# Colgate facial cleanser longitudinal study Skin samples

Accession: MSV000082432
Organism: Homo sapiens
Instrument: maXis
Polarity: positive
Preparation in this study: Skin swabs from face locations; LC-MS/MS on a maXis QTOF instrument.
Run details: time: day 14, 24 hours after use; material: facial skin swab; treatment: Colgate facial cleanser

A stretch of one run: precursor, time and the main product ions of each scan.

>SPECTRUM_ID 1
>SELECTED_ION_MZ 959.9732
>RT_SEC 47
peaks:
m/z: 244.9471; RelativeIntensity: 14
m/z: 248.9185; RelativeIntensity: 14
m/z: 268.9222; RelativeIntensity: 10
m/z: 307.1245; RelativeIntensity: 11
m/z: 334.8914; RelativeIntensity: 12
m/z: 442.9873; RelativeIntensity: 25
m/z: 463.9707; RelativeIntensity: 14
m/z: 480.4746; RelativeIntensity: 23
m/z: 487.8443; RelativeIntensity: 17
m/z: 507.4999; RelativeIntensity: 14
m/z: 632.5164; RelativeIntensity: 12
m/z: 677.9939; RelativeIntensity: 11
m/z: 712.7405; RelativeIntensity: 10
m/z: 713.9545; RelativeIntensity: 8
m/z: 731.9621; RelativeIntensity: 10
m/z: 825.9881; RelativeIntensity: 14
m/z: 957.9792; RelativeIntensity: 27
m/z: 959.9742; RelativeIntensity: 100

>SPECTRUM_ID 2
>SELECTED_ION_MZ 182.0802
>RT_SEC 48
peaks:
m/z: 95.0835; RelativeIntensity: 20
m/z: 96.9698; RelativeIntensity: 23
m/z: 131.9749; RelativeIntensity: 8
m/z: 141.9631; RelativeIntensity: 31
m/z: 148.9803; RelativeIntensity: 36
m/z: 155.0982; RelativeIntensity: 5
m/z: 159.9697; RelativeIntensity: 100
m/z: 163.0687; RelativeIntensity: 21
m/z: 165.0955; RelativeIntensity: 15
m/z: 177.9808; RelativeIntensity: 33
m/z: 179.0650; RelativeIntensity: 6
m/z: 182.0774; RelativeIntensity: 54

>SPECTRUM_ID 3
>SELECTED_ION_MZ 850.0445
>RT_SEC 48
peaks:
m/z: 236.9713; RelativeIntensity: 5
m/z: 245.9392; RelativeIntensity: 8
m/z: 250.9142; RelativeIntensity: 6
m/z: 299.9310; RelativeIntensity: 5
m/z: 328.9746; RelativeIntensity: 8
m/z: 451.9469; RelativeIntensity: 4
m/z: 515.9836; RelativeIntensity: 4
m/z: 583.9647; RelativeIntensity: 7
m/z: 655.9985; RelativeIntensity: 5
m/z: 675.9892; RelativeIntensity: 14
m/z: 808.0030; RelativeIntensity: 100
m/z: 809.0027; RelativeIntensity: 10
m/z: 809.0320; RelativeIntensity: 11
m/z: 810.0224; RelativeIntensity: 8
m/z: 850.0403; RelativeIntensity: 24

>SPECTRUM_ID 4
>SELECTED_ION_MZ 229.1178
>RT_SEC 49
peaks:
m/z: 116.0685; RelativeIntensity: 13
m/z: 117.0913; RelativeIntensity: 17
m/z: 118.0846; RelativeIntensity: 46
m/z: 143.9982; RelativeIntensity: 9
m/z: 145.9304; RelativeIntensity: 6
m/z: 149.0637; RelativeIntensity: 9
m/z: 169.0403; RelativeIntensity: 15
m/z: 182.9863; RelativeIntensity: 15
m/z: 183.1135; RelativeIntensity: 100
m/z: 187.1714; RelativeIntensity: 16
m/z: 193.1602; RelativeIntensity: 11
m/z: 205.9669; RelativeIntensity: 14
m/z: 229.1210; RelativeIntensity: 52

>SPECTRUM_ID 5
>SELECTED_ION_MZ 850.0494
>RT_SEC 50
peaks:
m/z: 319.9226; RelativeIntensity: 4
m/z: 675.9773; RelativeIntensity: 10
m/z: 676.0279; RelativeIntensity: 5
m/z: 676.9966; RelativeIntensity: 6
m/z: 808.0080; RelativeIntensity: 100
m/z: 809.0042; RelativeIntensity: 15
m/z: 810.0158; RelativeIntensity: 6
m/z: 850.0551; RelativeIntensity: 34

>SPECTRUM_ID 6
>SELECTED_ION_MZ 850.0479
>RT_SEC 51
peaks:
m/z: 227.9255; RelativeIntensity: 7
m/z: 249.8919; RelativeIntensity: 5
m/z: 276.9634; RelativeIntensity: 5
m/z: 319.9285; RelativeIntensity: 8
m/z: 339.9321; RelativeIntensity: 8
m/z: 359.9521; RelativeIntensity: 5
m/z: 411.9354; RelativeIntensity: 5
m/z: 431.9527; RelativeIntensity: 5
m/z: 523.9559; RelativeIntensity: 5
m/z: 543.9496; RelativeIntensity: 7
m/z: 655.9709; RelativeIntensity: 4
m/z: 675.9749; RelativeIntensity: 21
m/z: 676.9764; RelativeIntensity: 4
m/z: 807.9941; RelativeIntensity: 100
m/z: 808.9977; RelativeIntensity: 17
m/z: 850.0410; RelativeIntensity: 43

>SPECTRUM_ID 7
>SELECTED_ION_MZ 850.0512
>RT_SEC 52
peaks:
m/z: 227.9324; RelativeIntensity: 7
m/z: 236.9547; RelativeIntensity: 5
m/z: 299.9305; RelativeIntensity: 4
m/z: 319.9366; RelativeIntensity: 7
m/z: 337.9511; RelativeIntensity: 4
m/z: 411.9530; RelativeIntensity: 5
m/z: 451.9514; RelativeIntensity: 8
m/z: 655.9533; RelativeIntensity: 5
m/z: 655.9787; RelativeIntensity: 4
m/z: 675.9769; RelativeIntensity: 17
m/z: 807.9948; RelativeIntensity: 100
m/z: 808.9976; RelativeIntensity: 10
m/z: 850.0445; RelativeIntensity: 43

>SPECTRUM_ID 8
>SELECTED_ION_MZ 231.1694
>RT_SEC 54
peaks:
m/z: 86.1005; RelativeIntensity: 43
m/z: 116.9654; RelativeIntensity: 29
m/z: 120.0577; RelativeIntensity: 30
m/z: 130.0468; RelativeIntensity: 30
m/z: 134.0111; RelativeIntensity: 17
m/z: 139.1102; RelativeIntensity: 28
m/z: 178.1272; RelativeIntensity: 16
m/z: 194.1297; RelativeIntensity: 30
m/z: 215.1299; RelativeIntensity: 24
m/z: 228.9845; RelativeIntensity: 16
m/z: 229.2247; RelativeIntensity: 30
m/z: 231.1663; RelativeIntensity: 100

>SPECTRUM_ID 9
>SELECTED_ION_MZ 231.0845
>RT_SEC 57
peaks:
m/z: 140.1038; RelativeIntensity: 17
m/z: 195.0608; RelativeIntensity: 12
m/z: 213.1558; RelativeIntensity: 13
m/z: 218.0973; RelativeIntensity: 11
m/z: 231.0844; RelativeIntensity: 100

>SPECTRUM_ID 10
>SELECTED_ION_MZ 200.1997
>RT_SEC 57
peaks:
m/z: 102.0911; RelativeIntensity: 14
m/z: 128.9516; RelativeIntensity: 21
m/z: 137.1282; RelativeIntensity: 17
m/z: 158.0311; RelativeIntensity: 12
m/z: 163.1520; RelativeIntensity: 14
m/z: 165.0885; RelativeIntensity: 14
m/z: 174.9778; RelativeIntensity: 4
m/z: 181.1561; RelativeIntensity: 11
m/z: 200.1972; RelativeIntensity: 100

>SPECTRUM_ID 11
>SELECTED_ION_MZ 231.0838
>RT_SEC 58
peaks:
m/z: 115.0751; RelativeIntensity: 18
m/z: 117.9989; RelativeIntensity: 11
m/z: 132.0986; RelativeIntensity: 16
m/z: 139.0871; RelativeIntensity: 20
m/z: 141.0547; RelativeIntensity: 18
m/z: 173.0806; RelativeIntensity: 19
m/z: 196.1008; RelativeIntensity: 20
m/z: 229.1582; RelativeIntensity: 15
m/z: 231.0809; RelativeIntensity: 100

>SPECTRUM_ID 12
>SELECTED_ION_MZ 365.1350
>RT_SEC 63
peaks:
m/z: 97.0984; RelativeIntensity: 17
m/z: 135.9937; RelativeIntensity: 5
m/z: 195.1735; RelativeIntensity: 10
m/z: 248.0511; RelativeIntensity: 17
m/z: 281.1145; RelativeIntensity: 18
m/z: 292.1928; RelativeIntensity: 11
m/z: 297.0851; RelativeIntensity: 20
m/z: 365.1312; RelativeIntensity: 100

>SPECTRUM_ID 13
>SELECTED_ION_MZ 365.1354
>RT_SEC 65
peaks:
m/z: 115.9550; RelativeIntensity: 13
m/z: 195.1307; RelativeIntensity: 5
m/z: 203.1116; RelativeIntensity: 22
m/z: 205.0967; RelativeIntensity: 19
m/z: 223.0855; RelativeIntensity: 18
m/z: 304.1185; RelativeIntensity: 15
m/z: 305.1533; RelativeIntensity: 15
m/z: 317.1927; RelativeIntensity: 10
m/z: 319.1502; RelativeIntensity: 8
m/z: 338.2030; RelativeIntensity: 11
m/z: 342.1196; RelativeIntensity: 12
m/z: 343.1762; RelativeIntensity: 13
m/z: 349.1339; RelativeIntensity: 20
m/z: 363.1678; RelativeIntensity: 15
m/z: 363.2571; RelativeIntensity: 28
m/z: 365.1392; RelativeIntensity: 100

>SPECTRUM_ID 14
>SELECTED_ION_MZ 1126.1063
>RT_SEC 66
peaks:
m/z: 188.0702; RelativeIntensity: 45
m/z: 189.0755; RelativeIntensity: 6
m/z: 205.0970; RelativeIntensity: 100
m/z: 206.1005; RelativeIntensity: 14
m/z: 922.0083; RelativeIntensity: 27
m/z: 923.0113; RelativeIntensity: 10

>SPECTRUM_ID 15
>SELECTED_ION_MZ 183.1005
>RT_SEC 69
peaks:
m/z: 95.0871; RelativeIntensity: 17
m/z: 97.9687; RelativeIntensity: 26
m/z: 113.9626; RelativeIntensity: 13
m/z: 137.0691; RelativeIntensity: 13
m/z: 141.9593; RelativeIntensity: 19
m/z: 150.0225; RelativeIntensity: 20
m/z: 155.0656; RelativeIntensity: 11
m/z: 159.9715; RelativeIntensity: 80
m/z: 167.0728; RelativeIntensity: 13
m/z: 178.9743; RelativeIntensity: 12
m/z: 183.0984; RelativeIntensity: 100

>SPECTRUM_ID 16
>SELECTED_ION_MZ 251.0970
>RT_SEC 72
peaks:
m/z: 111.1180; RelativeIntensity: 48
m/z: 116.9265; RelativeIntensity: 8
m/z: 131.0032; RelativeIntensity: 19
m/z: 147.0988; RelativeIntensity: 6
m/z: 149.0729; RelativeIntensity: 32
m/z: 185.1176; RelativeIntensity: 25
m/z: 211.1042; RelativeIntensity: 17
m/z: 215.1318; RelativeIntensity: 17
m/z: 229.9269; RelativeIntensity: 10
m/z: 232.0783; RelativeIntensity: 22
m/z: 251.1002; RelativeIntensity: 100

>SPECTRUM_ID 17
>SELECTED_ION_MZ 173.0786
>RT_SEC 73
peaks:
m/z: 84.0904; RelativeIntensity: 17
m/z: 84.1202; RelativeIntensity: 5
m/z: 95.0852; RelativeIntensity: 22
m/z: 157.0861; RelativeIntensity: 17
m/z: 173.0771; RelativeIntensity: 100

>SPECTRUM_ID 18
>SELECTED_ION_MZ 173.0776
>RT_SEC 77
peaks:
m/z: 108.0901; RelativeIntensity: 14
m/z: 163.5552; RelativeIntensity: 15
m/z: 167.9534; RelativeIntensity: 13
m/z: 173.0789; RelativeIntensity: 100

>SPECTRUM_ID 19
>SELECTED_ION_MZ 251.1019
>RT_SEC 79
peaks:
m/z: 109.0984; RelativeIntensity: 13
m/z: 161.0546; RelativeIntensity: 19
m/z: 193.1502; RelativeIntensity: 7
m/z: 211.0380; RelativeIntensity: 25
m/z: 220.2507; RelativeIntensity: 7
m/z: 233.2169; RelativeIntensity: 14
m/z: 233.2444; RelativeIntensity: 11
m/z: 235.1946; RelativeIntensity: 16
m/z: 251.1045; RelativeIntensity: 100

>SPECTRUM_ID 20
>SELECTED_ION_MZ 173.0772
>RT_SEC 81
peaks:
m/z: 100.0772; RelativeIntensity: 20
m/z: 116.0346; RelativeIntensity: 16
m/z: 147.0604; RelativeIntensity: 12
m/z: 150.0113; RelativeIntensity: 17
m/z: 173.0790; RelativeIntensity: 100

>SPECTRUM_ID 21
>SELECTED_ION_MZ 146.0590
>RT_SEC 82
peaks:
m/z: 118.0641; RelativeIntensity: 22
m/z: 130.0529; RelativeIntensity: 22
m/z: 146.0615; RelativeIntensity: 100

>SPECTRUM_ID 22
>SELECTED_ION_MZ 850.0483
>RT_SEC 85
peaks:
m/z: 236.9537; RelativeIntensity: 6
m/z: 247.0039; RelativeIntensity: 5
m/z: 299.9275; RelativeIntensity: 8
m/z: 319.9373; RelativeIntensity: 7
m/z: 359.9485; RelativeIntensity: 5
m/z: 543.9478; RelativeIntensity: 8
m/z: 563.9607; RelativeIntensity: 4
m/z: 655.9740; RelativeIntensity: 4
m/z: 675.9838; RelativeIntensity: 20
m/z: 807.9980; RelativeIntensity: 100
m/z: 808.0939; RelativeIntensity: 4
m/z: 809.0055; RelativeIntensity: 24
m/z: 850.0576; RelativeIntensity: 35

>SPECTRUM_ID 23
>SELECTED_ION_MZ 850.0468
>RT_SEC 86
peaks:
m/z: 236.9612; RelativeIntensity: 9
m/z: 299.9204; RelativeIntensity: 4
m/z: 675.9863; RelativeIntensity: 15
m/z: 808.0037; RelativeIntensity: 100
m/z: 808.9988; RelativeIntensity: 18
m/z: 850.0477; RelativeIntensity: 50

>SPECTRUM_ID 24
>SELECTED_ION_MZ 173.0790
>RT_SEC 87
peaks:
m/z: 95.0870; RelativeIntensity: 26
m/z: 100.0769; RelativeIntensity: 14
m/z: 132.0012; RelativeIntensity: 19
m/z: 167.9491; RelativeIntensity: 17
m/z: 173.0810; RelativeIntensity: 100

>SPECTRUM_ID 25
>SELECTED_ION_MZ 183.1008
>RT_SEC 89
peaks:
m/z: 95.9912; RelativeIntensity: 4
m/z: 109.0991; RelativeIntensity: 19
m/z: 113.9633; RelativeIntensity: 10
m/z: 141.9545; RelativeIntensity: 8
m/z: 155.0636; RelativeIntensity: 13
m/z: 159.9671; RelativeIntensity: 50
m/z: 165.0903; RelativeIntensity: 34
m/z: 177.9731; RelativeIntensity: 17
m/z: 183.0992; RelativeIntensity: 100

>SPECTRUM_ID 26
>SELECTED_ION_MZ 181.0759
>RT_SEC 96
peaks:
m/z: 97.9307; RelativeIntensity: 16
m/z: 97.9712; RelativeIntensity: 23
m/z: 100.0373; RelativeIntensity: 25
m/z: 139.9645; RelativeIntensity: 14
m/z: 141.9562; RelativeIntensity: 13
m/z: 154.9894; RelativeIntensity: 6
m/z: 159.9347; RelativeIntensity: 15
m/z: 159.9654; RelativeIntensity: 14
m/z: 181.0752; RelativeIntensity: 100

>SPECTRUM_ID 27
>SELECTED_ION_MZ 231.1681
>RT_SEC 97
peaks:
m/z: 116.0691; RelativeIntensity: 13
m/z: 117.0725; RelativeIntensity: 20
m/z: 154.0684; RelativeIntensity: 19
m/z: 189.0299; RelativeIntensity: 13
m/z: 231.1664; RelativeIntensity: 100

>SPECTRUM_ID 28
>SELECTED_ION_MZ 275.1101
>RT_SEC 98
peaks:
m/z: 95.0842; RelativeIntensity: 13
m/z: 130.0515; RelativeIntensity: 25
m/z: 159.0797; RelativeIntensity: 13
m/z: 162.0352; RelativeIntensity: 9
m/z: 169.1911; RelativeIntensity: 19
m/z: 175.1165; RelativeIntensity: 18
m/z: 217.1085; RelativeIntensity: 18
m/z: 229.1127; RelativeIntensity: 14
m/z: 230.1678; RelativeIntensity: 12
m/z: 230.2436; RelativeIntensity: 3
m/z: 239.0893; RelativeIntensity: 14
m/z: 252.0110; RelativeIntensity: 18
m/z: 257.1518; RelativeIntensity: 18
m/z: 258.1492; RelativeIntensity: 13
m/z: 258.2276; RelativeIntensity: 10
m/z: 259.1194; RelativeIntensity: 12
m/z: 275.1110; RelativeIntensity: 100

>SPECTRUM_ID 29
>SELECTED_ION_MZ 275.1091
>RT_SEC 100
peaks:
m/z: 173.0546; RelativeIntensity: 11
m/z: 183.1000; RelativeIntensity: 8
m/z: 183.1727; RelativeIntensity: 6
m/z: 230.0021; RelativeIntensity: 6
m/z: 231.0798; RelativeIntensity: 6
m/z: 233.1176; RelativeIntensity: 11
m/z: 235.0592; RelativeIntensity: 9
m/z: 239.0506; RelativeIntensity: 4
m/z: 257.1479; RelativeIntensity: 15
m/z: 258.1630; RelativeIntensity: 13
m/z: 273.1693; RelativeIntensity: 9
m/z: 275.1090; RelativeIntensity: 100

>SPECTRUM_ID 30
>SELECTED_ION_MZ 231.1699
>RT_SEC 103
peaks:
m/z: 117.0669; RelativeIntensity: 10
m/z: 118.9816; RelativeIntensity: 8
m/z: 125.0915; RelativeIntensity: 13
m/z: 150.1420; RelativeIntensity: 3
m/z: 155.1094; RelativeIntensity: 9
m/z: 177.1240; RelativeIntensity: 11
m/z: 185.1592; RelativeIntensity: 9
m/z: 197.0134; RelativeIntensity: 8
m/z: 231.1678; RelativeIntensity: 100
